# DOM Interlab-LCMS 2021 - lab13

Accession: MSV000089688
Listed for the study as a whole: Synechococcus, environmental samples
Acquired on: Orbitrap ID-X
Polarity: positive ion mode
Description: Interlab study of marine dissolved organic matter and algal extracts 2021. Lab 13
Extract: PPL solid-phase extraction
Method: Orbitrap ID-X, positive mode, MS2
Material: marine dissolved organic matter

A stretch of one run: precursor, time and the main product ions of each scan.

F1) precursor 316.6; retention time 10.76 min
70.1 = 3 | 71.2 = 3 | 85.2 = 2
88.2 = 11 | 106.2 = 21 | 298.6 = 1
316.6 = 100 | 316.7 = 1

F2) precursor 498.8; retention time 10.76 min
173.5 = 62 | 275.3 = 65 | 283.5 = 86
290.4 = 80 | 431.6 = 52 | 449.6 = 81
449.7 = 91 | 463.7 = 48 | 481.7 = 47
498.7 = 100

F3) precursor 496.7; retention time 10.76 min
273.3 = 81 | 274.3 = 12 | 288.4 = 91
289.4 = 19 | 405.5 = 41 | 406.5 = 15
447.6 = 17 | 461.7 = 14 | 479.7 = 13
496.7 = 100

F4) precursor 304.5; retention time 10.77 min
153.3 = 14 | 154.3 = 24 | 178.3 = 11
188.3 = 6 | 206.3 = 23 | 223.4 = 6
224.4 = 29 | 241.4 = 19 | 242.4 = 100
256.4 = 44

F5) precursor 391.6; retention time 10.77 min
119.2 = 40 | 137.2 = 69 | 149.2 = 100
165.3 = 53 | 197.3 = 39 | 201.3 = 54
229.4 = 38 | 375.6 = 41 | 391.6 = 58
391.6 = 81

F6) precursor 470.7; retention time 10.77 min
270.5 = 55 | 343.5 = 47 | 393.6 = 50
403.6 = 57 | 403.6 = 56 | 421.6 = 100
421.6 = 85 | 435.7 = 60 | 470.8 = 47
470.9 = 88

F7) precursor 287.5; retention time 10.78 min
97.2 = 14 | 113.2 = 10 | 125.2 = 10
153.3 = 54 | 177.3 = 20 | 187.3 = 10
195.3 = 8 | 205.3 = 34 | 223.4 = 31
241.4 = 100

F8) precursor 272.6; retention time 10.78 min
57.1 = 13 | 62.1 = 18 | 71.2 = 9
85.2 = 4 | 213.3 = 2 | 222.4 = 2
240.4 = 3 | 272.5 = 3 | 272.6 = 100
272.6 = 2

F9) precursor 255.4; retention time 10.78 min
97.2 = 28 | 102.1 = 19 | 125.2 = 21
135.3 = 21 | 153.3 = 100 | 177.3 = 32
205.3 = 43 | 214.3 = 23 | 223.4 = 55
241.4 = 49

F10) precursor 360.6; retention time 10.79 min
125.2 = 5 | 149.2 = 6 | 233.4 = 6
243.4 = 4 | 261.4 = 100 | 262.4 = 16
279.4 = 11 | 293.5 = 46 | 294.5 = 10
325.5 = 5

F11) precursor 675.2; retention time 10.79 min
115.2 = 13 | 117.2 = 100 | 173.5 = 11
175.3 = 57 | 176.3 = 8 | 233.4 = 30
291.5 = 12 | 658.1 = 17 | 659.1 = 12
675.2 = 30

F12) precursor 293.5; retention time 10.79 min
109.2 = 8 | 145.2 = 7 | 149.2 = 24
215.4 = 9 | 233.4 = 23 | 243.4 = 12
261.4 = 100 | 275.4 = 7 | 293.5 = 43
293.5 = 12

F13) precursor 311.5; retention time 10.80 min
91.1 = 52 | 109.2 = 38 | 109.2 = 21
151.2 = 23 | 193.3 = 100 | 209.3 = 29
219.4 = 32 | 261.4 = 79 | 279.4 = 21
311.5 = 28

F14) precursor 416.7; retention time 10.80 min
149.2 = 25 | 173.5 = 22 | 275.4 = 18
307.5 = 18 | 317.5 = 100 | 318.5 = 17
335.5 = 20 | 349.5 = 68 | 367.5 = 30
399.6 = 19

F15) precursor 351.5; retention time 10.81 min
69.1 = 52 | 73.1 = 84 | 129.2 = 100
131.2 = 34 | 155.3 = 34 | 187.3 = 42
193.3 = 13 | 303.5 = 14 | 317.5 = 13
335.5 = 16

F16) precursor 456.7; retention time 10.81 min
270.5 = 48 | 329.5 = 47 | 347.5 = 35
357.5 = 36 | 361.6 = 42 | 389.6 = 49
407.6 = 47 | 407.6 = 78 | 421.6 = 55
456.8 = 100

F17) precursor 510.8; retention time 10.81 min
164.2 = 56 | 173.5 = 97 | 403.6 = 48
445.6 = 55 | 445.7 = 88 | 463.7 = 100
463.7 = 71 | 464.7 = 47 | 477.7 = 73
495.8 = 60

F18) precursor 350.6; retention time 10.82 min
213.3 = 21 | 215.4 = 33 | 259.4 = 17
273.4 = 18 | 297.5 = 41 | 315.5 = 100
316.5 = 21 | 319.5 = 18 | 333.5 = 42
350.6 = 37

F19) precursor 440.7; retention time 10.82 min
173.5 = 31 | 301.4 = 31 | 315.5 = 39
333.5 = 37 | 347.5 = 38 | 361.5 = 36
375.6 = 53 | 393.6 = 100 | 407.6 = 55
425.6 = 39

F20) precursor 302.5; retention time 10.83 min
95.2 = 24 | 97.2 = 18 | 109.2 = 15
111.2 = 32 | 123.2 = 16 | 135.3 = 21
189.4 = 100 | 207.4 = 23 | 235.4 = 19
253.4 = 97

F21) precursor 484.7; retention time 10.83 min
121.2 = 59 | 173.5 = 84 | 375.6 = 60
417.6 = 71 | 417.6 = 62 | 435.6 = 100
449.7 = 58 | 449.7 = 62 | 484.8 = 80
484.9 = 58

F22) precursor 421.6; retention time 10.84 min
343.5 = 23 | 373.5 = 30 | 373.6 = 29
387.6 = 25 | 389.6 = 52 | 405.6 = 37
405.6 = 29 | 421.6 = 47 | 421.6 = 100
421.7 = 26

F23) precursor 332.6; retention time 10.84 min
81.2 = 24 | 95.2 = 22 | 121.2 = 18
122.2 = 36 | 135.3 = 18 | 201.4 = 43
219.4 = 45 | 237.4 = 18 | 251.4 = 47
332.6 = 100

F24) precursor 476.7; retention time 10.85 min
96.2 = 100 | 173.5 = 28 | 188.3 = 22
378.7 = 73 | 379.7 = 30 | 395.6 = 20
441.7 = 22 | 459.7 = 38 | 476.7 = 39
476.8 = 36

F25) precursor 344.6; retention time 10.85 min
123.2 = 30 | 139.2 = 51 | 151.2 = 47
231.4 = 27 | 249.4 = 61 | 259.4 = 46
277.5 = 100 | 295.5 = 87 | 313.5 = 33
327.5 = 29

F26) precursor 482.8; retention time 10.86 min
173.5 = 76 | 355.5 = 39 | 373.5 = 48
387.6 = 46 | 415.6 = 66 | 433.6 = 100
433.7 = 85 | 447.7 = 88 | 465.7 = 42
465.7 = 65

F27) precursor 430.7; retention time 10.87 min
155.2 = 14 | 173.5 = 14 | 187.3 = 34
270.5 = 83 | 283.4 = 17 | 331.5 = 12
349.5 = 13 | 381.6 = 18 | 430.7 = 13
430.8 = 100

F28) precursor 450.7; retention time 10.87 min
109.2 = 35 | 375.6 = 41 | 385.6 = 41
402.6 = 37 | 403.6 = 100 | 403.6 = 52
417.6 = 63 | 417.6 = 57 | 435.6 = 55
435.7 = 66

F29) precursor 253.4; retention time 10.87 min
81.2 = 14 | 93.2 = 13 | 95.2 = 15
137.2 = 19 | 175.3 = 12 | 179.3 = 32
211.4 = 9 | 221.4 = 14 | 225.4 = 21
253.4 = 100

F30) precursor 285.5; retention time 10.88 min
81.2 = 17 | 93.2 = 19 | 95.2 = 19
175.3 = 25 | 185.3 = 17 | 203.3 = 26
221.4 = 56 | 249.4 = 23 | 253.4 = 100
285.5 = 95

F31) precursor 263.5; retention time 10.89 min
57.1 = 43 | 71.2 = 34 | 72.2 = 19
89.1 = 100 | 90.2 = 37 | 151.2 = 36
152.3 = 26 | 191.3 = 57 | 205.3 = 25
233.3 = 18

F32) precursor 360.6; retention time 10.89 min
223.4 = 11 | 233.4 = 8 | 251.4 = 57
252.4 = 10 | 261.4 = 7 | 279.4 = 100
280.4 = 20 | 293.5 = 6 | 311.5 = 8
360.7 = 9

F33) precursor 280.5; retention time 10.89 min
57.1 = 25 | 71.2 = 26 | 89.1 = 68
107.2 = 4 | 130.2 = 5 | 133.2 = 12
151.2 = 100 | 239.4 = 5 | 249.4 = 8
263.5 = 6

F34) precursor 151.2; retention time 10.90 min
78.1 = 29 | 87.1 = 39 | 89.1 = 100
89.6 = 33 | 95.2 = 12 | 98.6 = 38
114.1 = 43 | 123.2 = 17 | 151.2 = 10
151.3 = 16

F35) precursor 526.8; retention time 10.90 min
95.2 = 30 | 109.2 = 32 | 327.5 = 40
445.6 = 35 | 459.7 = 34 | 459.7 = 28
477.7 = 100 | 478.7 = 30 | 491.7 = 47
491.8 = 51

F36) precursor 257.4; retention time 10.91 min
81.2 = 15 | 95.2 = 24 | 119.2 = 14
123.2 = 13 | 161.3 = 59 | 171.3 = 16
179.3 = 36 | 189.3 = 26 | 207.3 = 24
243.4 = 100

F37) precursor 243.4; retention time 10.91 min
81.2 = 36 | 95.2 = 51 | 119.2 = 27
123.2 = 26 | 161.3 = 100 | 171.3 = 28
179.3 = 56 | 189.3 = 40 | 225.4 = 36
243.4 = 98

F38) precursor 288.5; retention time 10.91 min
57.1 = 28 | 74.1 = 34 | 83.2 = 16
85.1 = 20 | 101.1 = 17 | 119.2 = 14
193.3 = 37 | 221.4 = 45 | 239.4 = 36
288.6 = 100

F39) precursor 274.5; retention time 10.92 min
95.2 = 10 | 161.3 = 31 | 171.3 = 8
179.3 = 27 | 189.3 = 15 | 207.3 = 35
239.4 = 20 | 243.4 = 100 | 257.4 = 9
274.5 = 10

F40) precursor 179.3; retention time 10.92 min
67.1 = 22 | 81.2 = 35 | 93.2 = 26
95.2 = 44 | 105.2 = 25 | 119.2 = 33
133.2 = 29 | 135.3 = 24 | 161.3 = 62
179.3 = 100

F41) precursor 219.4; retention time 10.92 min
93.2 = 50 | 105.2 = 53 | 119.2 = 94
123.2 = 62 | 133.2 = 56 | 137.2 = 55
161.3 = 98 | 175.3 = 48 | 193.4 = 100
203.3 = 43

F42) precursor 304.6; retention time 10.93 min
58.1 = 13 | 91.1 = 40 | 212.4 = 25
213.5 = 1 | 304.6 = 100

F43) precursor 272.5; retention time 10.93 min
57.1 = 10 | 69.1 = 10 | 81.2 = 9
95.2 = 17 | 121.2 = 12 | 177.3 = 18
194.4 = 21 | 222.4 = 14 | 240.4 = 100
272.6 = 84

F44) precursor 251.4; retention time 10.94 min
81.2 = 3 | 95.2 = 4 | 119.2 = 5
131.2 = 13 | 133.2 = 3 | 145.2 = 17
173.3 = 50 | 191.3 = 16 | 219.4 = 100
251.4 = 5

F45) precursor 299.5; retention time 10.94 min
57.1 = 18 | 58.1 = 8 | 165.3 = 8
165.3 = 3 | 207.3 = 31 | 249.4 = 100
250.4 = 7 | 258.5 = 38 | 281.5 = 42
299.5 = 4

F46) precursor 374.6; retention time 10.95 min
187.3 = 22 | 229.4 = 38 | 247.4 = 100
248.4 = 19 | 257.4 = 19 | 261.4 = 28
275.4 = 34 | 293.5 = 43 | 307.5 = 27
325.5 = 26

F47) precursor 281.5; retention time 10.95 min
57.1 = 18 | 89.1 = 7 | 147.3 = 5
151.2 = 5 | 165.3 = 13 | 165.3 = 8
207.3 = 47 | 221.4 = 6 | 249.4 = 100
281.5 = 22

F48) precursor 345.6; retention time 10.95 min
95.2 = 47 | 121.2 = 36 | 247.4 = 50
277.5 = 60 | 279.4 = 100 | 295.5 = 52
297.5 = 53 | 315.5 = 59 | 345.5 = 41
345.5 = 77

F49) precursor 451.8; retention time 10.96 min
268.5 = 100 | 269.5 = 16 | 451.8 = 18

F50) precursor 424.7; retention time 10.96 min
315.5 = 52 | 329.5 = 32 | 343.5 = 31
347.5 = 37 | 357.5 = 39 | 375.6 = 100
389.6 = 43 | 389.6 = 32 | 407.6 = 67
424.7 = 29

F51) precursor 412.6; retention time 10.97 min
89.1 = 38 | 303.5 = 38 | 317.5 = 34
331.5 = 42 | 335.5 = 38 | 345.5 = 51
363.5 = 70 | 395.6 = 56 | 395.7 = 35
412.7 = 100

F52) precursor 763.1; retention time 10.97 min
173.5 = 23 | 455.7 = 39 | 465.7 = 40
473.7 = 39 | 483.7 = 98 | 484.7 = 36
501.7 = 100 | 502.7 = 47 | 728.1 = 23
763.1 = 37

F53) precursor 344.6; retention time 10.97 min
95.2 = 15 | 109.2 = 14 | 137.2 = 12
231.4 = 18 | 249.4 = 48 | 259.4 = 20
277.5 = 100 | 278.5 = 15 | 295.5 = 96
296.5 = 17

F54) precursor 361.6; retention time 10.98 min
71.1 = 39 | 81.2 = 29 | 97.2 = 66
121.2 = 42 | 135.3 = 32 | 219.4 = 24
237.5 = 100 | 255.5 = 40 | 285.4 = 29
361.6 = 34

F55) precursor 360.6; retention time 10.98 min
97.2 = 55 | 233.4 = 49 | 237.5 = 60
251.4 = 56 | 261.4 = 83 | 285.4 = 42
293.5 = 100 | 311.5 = 50 | 329.5 = 40
329.5 = 47

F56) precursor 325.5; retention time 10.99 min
71.2 = 35 | 89.1 = 82 | 109.2 = 31
121.2 = 30 | 123.2 = 37 | 247.4 = 41
265.4 = 86 | 275.4 = 42 | 293.5 = 100
308.6 = 99

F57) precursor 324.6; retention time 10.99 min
71.2 = 35 | 89.1 = 100 | 109.2 = 11
133.2 = 36 | 195.3 = 43 | 261.4 = 14
265.4 = 15 | 275.4 = 11 | 293.5 = 25
307.6 = 73

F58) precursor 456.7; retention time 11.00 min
89.1 = 78 | 129.2 = 44 | 347.5 = 49
361.6 = 46 | 389.6 = 54 | 407.6 = 100
421.6 = 58 | 439.8 = 65 | 456.8 = 40
456.9 = 53

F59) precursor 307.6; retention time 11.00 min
71.2 = 48 | 89.1 = 100 | 133.2 = 34
173.5 = 13 | 195.3 = 22 | 275.4 = 11
289.5 = 7 | 307.5 = 22 | 307.5 = 8
307.6 = 16

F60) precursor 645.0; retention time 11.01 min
91.1 = 9 | 95.2 = 9 | 145.2 = 8
163.2 = 8 | 173.5 = 14 | 211.4 = 22
285.5 = 100 | 286.5 = 18 | 303.6 = 68
304.6 = 12

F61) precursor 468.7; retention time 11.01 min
184.3 = 100 | 185.3 = 4 | 341.5 = 4
373.6 = 4 | 401.6 = 7 | 419.6 = 4
419.6 = 10 | 433.7 = 7 | 451.7 = 6
468.8 = 9

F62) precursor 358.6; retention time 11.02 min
95.2 = 22 | 109.2 = 26 | 170.3 = 30
245.4 = 33 | 263.5 = 40 | 273.5 = 34
291.5 = 100 | 309.5 = 29 | 327.5 = 22
358.7 = 26

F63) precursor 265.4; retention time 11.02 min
95.1 = 25 | 95.2 = 25 | 145.2 = 23
149.2 = 22 | 192.3 = 47 | 205.3 = 41
205.4 = 24 | 233.3 = 39 | 233.4 = 78
265.4 = 100

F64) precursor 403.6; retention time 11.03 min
95.2 = 24 | 123.2 = 22 | 343.5 = 23
371.5 = 21 | 371.6 = 27 | 371.6 = 24
385.6 = 26 | 403.6 = 64 | 403.6 = 100
403.6 = 41

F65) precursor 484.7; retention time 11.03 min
109.2 = 33 | 270.5 = 47 | 357.5 = 31
417.6 = 33 | 417.6 = 42 | 435.6 = 62
436.6 = 30 | 449.7 = 50 | 467.7 = 37
484.9 = 100

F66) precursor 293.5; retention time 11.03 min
81.2 = 10 | 121.2 = 12 | 135.2 = 10
173.3 = 10 | 215.4 = 27 | 219.4 = 25
233.4 = 24 | 251.4 = 10 | 261.4 = 100
293.5 = 39

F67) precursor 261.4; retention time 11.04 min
81.2 = 20 | 111.2 = 23 | 135.2 = 50
173.5 = 19 | 201.3 = 28 | 219.4 = 30
229.3 = 18 | 233.4 = 18 | 261.4 = 100
261.4 = 33

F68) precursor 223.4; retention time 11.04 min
67.1 = 45 | 79.1 = 30 | 81.2 = 62
83.1 = 66 | 95.2 = 61 | 107.2 = 34
111.2 = 100 | 114.1 = 51 | 173.3 = 42
223.4 = 38

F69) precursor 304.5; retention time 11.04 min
111.2 = 19 | 149.3 = 7 | 167.3 = 29
177.3 = 8 | 195.3 = 18 | 205.3 = 13
223.4 = 19 | 241.4 = 100 | 242.4 = 6
255.4 = 30

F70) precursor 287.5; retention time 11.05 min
81.2 = 16 | 111.2 = 48 | 149.3 = 18
159.3 = 13 | 167.3 = 62 | 177.3 = 17
195.3 = 37 | 205.3 = 25 | 223.4 = 70
241.4 = 100

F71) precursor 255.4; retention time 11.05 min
81.2 = 26 | 83.1 = 33 | 111.2 = 87
149.3 = 28 | 167.3 = 100 | 177.3 = 23
195.3 = 49 | 205.3 = 30 | 223.4 = 59
241.4 = 56

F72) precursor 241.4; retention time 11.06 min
81.2 = 17 | 83.1 = 36 | 95.2 = 19
107.2 = 17 | 111.2 = 54 | 149.3 = 26
167.3 = 100 | 195.3 = 28 | 223.4 = 29
241.4 = 27

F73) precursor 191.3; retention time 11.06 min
81.2 = 12 | 91.1 = 17 | 93.2 = 15
95.2 = 12 | 107.2 = 21 | 131.2 = 37
135.3 = 13 | 147.3 = 17 | 173.3 = 73
191.3 = 100

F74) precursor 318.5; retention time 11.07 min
81.2 = 17 | 95.2 = 20 | 125.2 = 10
149.3 = 12 | 173.3 = 90 | 191.3 = 100
219.4 = 11 | 223.4 = 90 | 237.4 = 12
269.4 = 16

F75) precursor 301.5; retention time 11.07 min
81.2 = 28 | 95.2 = 36 | 107.2 = 15
109.2 = 13 | 125.2 = 12 | 131.2 = 16
149.3 = 18 | 173.3 = 100 | 191.3 = 90
223.4 = 53

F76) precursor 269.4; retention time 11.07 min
67.1 = 27 | 81.2 = 38 | 95.2 = 59
125.2 = 59 | 139.2 = 53 | 173.3 = 78
191.3 = 100 | 219.4 = 73 | 237.4 = 61
251.4 = 35

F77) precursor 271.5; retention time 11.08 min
93.2 = 13 | 95.2 = 18 | 119.2 = 17
133.2 = 13 | 175.3 = 46 | 193.4 = 51
203.3 = 23 | 221.4 = 100 | 257.4 = 26
271.4 = 18

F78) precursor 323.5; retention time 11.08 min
109.2 = 7 | 121.2 = 7 | 123.2 = 7
173.5 = 11 | 189.3 = 7 | 291.4 = 10
291.5 = 11 | 305.5 = 8 | 323.5 = 100
323.5 = 10

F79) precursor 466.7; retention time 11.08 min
357.5 = 46 | 385.5 = 36 | 389.6 = 36
399.6 = 38 | 417.6 = 100 | 417.6 = 47
431.6 = 46 | 431.7 = 59 | 449.7 = 64
449.7 = 50

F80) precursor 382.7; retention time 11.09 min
115.2 = 49 | 117.2 = 27 | 149.2 = 72
173.3 = 100 | 199.3 = 39 | 273.4 = 20
305.5 = 21 | 333.5 = 37 | 365.6 = 22
365.7 = 56

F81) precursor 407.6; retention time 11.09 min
173.5 = 29 | 197.3 = 24 | 315.5 = 23
341.5 = 23 | 359.5 = 26 | 375.6 = 34
389.6 = 22 | 391.6 = 23 | 407.6 = 55
407.6 = 100

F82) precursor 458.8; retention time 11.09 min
88.2 = 8 | 215.3 = 46 | 270.5 = 45
271.6 = 7 | 409.6 = 5 | 427.6 = 5
441.7 = 5 | 458.7 = 10 | 458.7 = 7
458.8 = 100

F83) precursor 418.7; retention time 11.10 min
101.2 = 5 | 111.2 = 17 | 129.2 = 12
183.3 = 8 | 201.3 = 53 | 202.3 = 4
255.4 = 5 | 273.4 = 8 | 401.6 = 100
402.6 = 19

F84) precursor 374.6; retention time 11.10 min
165.2 = 75 | 247.4 = 20 | 265.4 = 29
275.4 = 50 | 279.5 = 14 | 293.5 = 100
294.5 = 18 | 307.5 = 28 | 325.5 = 11
333.5 = 18

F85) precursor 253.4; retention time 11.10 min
57.1 = 31 | 81.2 = 31 | 95.2 = 45
119.2 = 21 | 133.2 = 22 | 177.3 = 21
189.4 = 21 | 221.4 = 65 | 225.4 = 69
253.4 = 100

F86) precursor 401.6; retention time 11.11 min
95.2 = 12 | 101.2 = 23 | 111.2 = 41
129.2 = 30 | 147.2 = 12 | 173.5 = 11
183.3 = 15 | 201.3 = 100 | 401.6 = 28
401.6 = 82

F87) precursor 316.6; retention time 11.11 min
81.2 = 16 | 95.2 = 13 | 109.2 = 28
121.2 = 26 | 123.2 = 12 | 125.2 = 21
203.4 = 100 | 221.4 = 15 | 267.5 = 15
316.6 = 14

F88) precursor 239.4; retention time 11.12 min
81.2 = 14 | 95.2 = 27 | 97.2 = 11
109.2 = 12 | 123.2 = 20 | 165.3 = 47
175.3 = 13 | 207.3 = 12 | 221.4 = 100
239.4 = 47

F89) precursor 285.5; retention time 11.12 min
57.1 = 16 | 81.2 = 14 | 95.2 = 16
107.2 = 10 | 109.2 = 9 | 135.3 = 11
189.4 = 17 | 225.4 = 71 | 235.4 = 11
253.4 = 100

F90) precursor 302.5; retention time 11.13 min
57.1 = 6 | 81.2 = 6 | 95.2 = 7
174.3 = 7 | 189.4 = 9 | 225.4 = 41
229.3 = 4 | 253.4 = 100 | 254.4 = 7
271.4 = 24

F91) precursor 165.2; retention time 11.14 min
79.1 = 3 | 95.1 = 5 | 107.1 = 10
107.2 = 2 | 119.2 = 2 | 122.2 = 23
135.2 = 2 | 150.2 = 18 | 165.2 = 100
165.3 = 6

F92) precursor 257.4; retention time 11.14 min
95.2 = 15 | 119.2 = 11 | 123.2 = 16
175.3 = 22 | 185.3 = 14 | 193.3 = 17
203.3 = 14 | 221.4 = 100 | 239.4 = 45
257.4 = 13

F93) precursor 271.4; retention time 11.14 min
95.2 = 10 | 123.2 = 11 | 175.3 = 24
185.3 = 13 | 193.4 = 17 | 203.3 = 14
221.4 = 100 | 239.4 = 34 | 257.4 = 13
271.4 = 9

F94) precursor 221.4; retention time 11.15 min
81.2 = 30 | 93.2 = 34 | 95.2 = 56
119.2 = 39 | 123.2 = 72 | 137.2 = 38
175.3 = 72 | 185.3 = 60 | 203.3 = 58
221.4 = 100

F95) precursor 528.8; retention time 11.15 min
107.2 = 42 | 131.2 = 41 | 133.2 = 52
173.3 = 45 | 173.5 = 44 | 215.4 = 100
229.4 = 55 | 239.4 = 57 | 257.4 = 79
528.9 = 61

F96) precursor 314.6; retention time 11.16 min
58.1 = 16 | 71.2 = 3 | 81.2 = 3
95.2 = 3 | 118.2 = 21 | 121.2 = 3
237.4 = 3 | 265.4 = 9 | 283.5 = 10
314.6 = 100

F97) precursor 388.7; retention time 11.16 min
95.2 = 22 | 107.2 = 18 | 225.4 = 25
243.4 = 20 | 261.4 = 100 | 262.4 = 22
275.5 = 21 | 289.5 = 17 | 307.5 = 38
339.6 = 52

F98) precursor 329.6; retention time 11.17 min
81.2 = 57 | 95.2 = 60 | 109.2 = 46
153.2 = 55 | 215.4 = 47 | 233.4 = 35
261.4 = 49 | 265.5 = 39 | 279.5 = 100
329.5 = 31

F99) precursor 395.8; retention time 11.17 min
185.3 = 9 | 197.4 = 50 | 329.5 = 11
347.5 = 15 | 361.6 = 16 | 377.7 = 32
378.7 = 9 | 379.6 = 18 | 395.6 = 12
395.8 = 100

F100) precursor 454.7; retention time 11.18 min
129.2 = 42 | 173.5 = 54 | 239.4 = 50
373.5 = 49 | 387.6 = 54 | 405.6 = 100
405.6 = 53 | 419.6 = 51 | 419.7 = 44
437.7 = 41

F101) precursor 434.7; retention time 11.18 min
107.2 = 71 | 153.2 = 62 | 243.4 = 73
327.5 = 63 | 385.6 = 80 | 387.6 = 99
401.6 = 76 | 401.6 = 68 | 403.6 = 83
419.6 = 100

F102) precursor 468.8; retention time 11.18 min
86.2 = 8 | 104.2 = 64 | 105.2 = 4
173.5 = 5 | 184.3 = 100 | 185.3 = 4
285.5 = 3 | 419.6 = 3 | 450.7 = 9
468.8 = 54

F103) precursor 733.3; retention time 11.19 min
115.2 = 15 | 117.2 = 100 | 118.2 = 6
173.5 = 31 | 175.3 = 59 | 233.4 = 30
291.5 = 12 | 716.2 = 14 | 717.2 = 7
733.3 = 32

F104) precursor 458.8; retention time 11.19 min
93.2 = 6 | 97.2 = 7 | 109.2 = 8
123.2 = 6 | 127.2 = 11 | 215.3 = 42
270.5 = 57 | 271.6 = 10 | 458.7 = 8
458.8 = 100

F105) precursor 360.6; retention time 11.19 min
127.2 = 44 | 129.2 = 44 | 137.2 = 100
155.2 = 41 | 173.3 = 74 | 173.5 = 52
279.5 = 52 | 329.5 = 51 | 329.5 = 86
343.5 = 47

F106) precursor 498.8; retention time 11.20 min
73.1 = 65 | 87.1 = 8 | 145.2 = 100
146.2 = 9 | 173.5 = 9 | 270.5 = 8
283.5 = 14 | 449.7 = 9 | 498.8 = 17
498.9 = 16

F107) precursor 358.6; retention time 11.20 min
95.2 = 28 | 109.2 = 34 | 121.2 = 24
149.2 = 57 | 263.5 = 53 | 273.5 = 27
285.4 = 23 | 291.5 = 100 | 297.6 = 38
309.5 = 55

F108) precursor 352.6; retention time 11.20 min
81.2 = 16 | 95.2 = 25 | 109.2 = 19
124.1 = 64 | 173.5 = 17 | 252.5 = 15
334.6 = 100 | 335.6 = 15 | 352.6 = 36
352.6 = 50

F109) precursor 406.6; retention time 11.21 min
137.2 = 100 | 151.2 = 66 | 169.3 = 40
179.3 = 36 | 183.3 = 38 | 201.3 = 71
211.3 = 36 | 215.3 = 32 | 229.4 = 50
357.5 = 43

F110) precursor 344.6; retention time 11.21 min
95.2 = 14 | 249.4 = 36 | 259.4 = 27
277.5 = 100 | 278.5 = 15 | 288.6 = 16
295.5 = 93 | 296.5 = 14 | 344.7 = 14
344.7 = 16

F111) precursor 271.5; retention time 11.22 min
119.2 = 19 | 123.2 = 9 | 133.2 = 11
175.3 = 44 | 193.4 = 29 | 203.3 = 20
221.4 = 100 | 239.4 = 17 | 253.4 = 23
257.4 = 13

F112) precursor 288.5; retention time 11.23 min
119.2 = 14 | 175.3 = 34 | 193.4 = 25
203.3 = 18 | 221.4 = 100 | 239.4 = 28
253.4 = 38 | 257.4 = 23 | 271.5 = 15
288.6 = 37

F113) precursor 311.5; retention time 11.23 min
69.1 = 50 | 111.2 = 76 | 123.2 = 61
143.2 = 78 | 196.3 = 100 | 201.3 = 63
229.3 = 52 | 233.4 = 58 | 261.4 = 83
270.4 = 62

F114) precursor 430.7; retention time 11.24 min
95.2 = 19 | 107.2 = 17 | 173.5 = 31
331.5 = 100 | 363.6 = 64 | 381.6 = 19
381.6 = 28 | 399.6 = 20 | 413.6 = 24
430.7 = 21

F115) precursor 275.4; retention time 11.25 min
119.2 = 35 | 149.2 = 38 | 173.5 = 21
197.3 = 25 | 215.3 = 35 | 215.4 = 39
243.4 = 64 | 275.4 = 100 | 275.5 = 31
275.5 = 47

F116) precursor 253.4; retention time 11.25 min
57.1 = 49 | 81.2 = 24 | 95.2 = 25
133.2 = 25 | 135.3 = 28 | 175.3 = 36
221.4 = 35 | 225.4 = 50 | 235.4 = 39
253.4 = 100

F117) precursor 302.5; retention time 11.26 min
57.1 = 8 | 95.2 = 5 | 119.2 = 3
135.3 = 9 | 189.4 = 7 | 225.4 = 28
235.4 = 10 | 253.4 = 100 | 254.4 = 7
256.4 = 4

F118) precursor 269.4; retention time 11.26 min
109.2 = 23 | 135.2 = 14 | 139.2 = 16
149.3 = 21 | 151.3 = 15 | 167.3 = 45
195.3 = 100 | 237.4 = 22 | 255.4 = 22
269.4 = 18
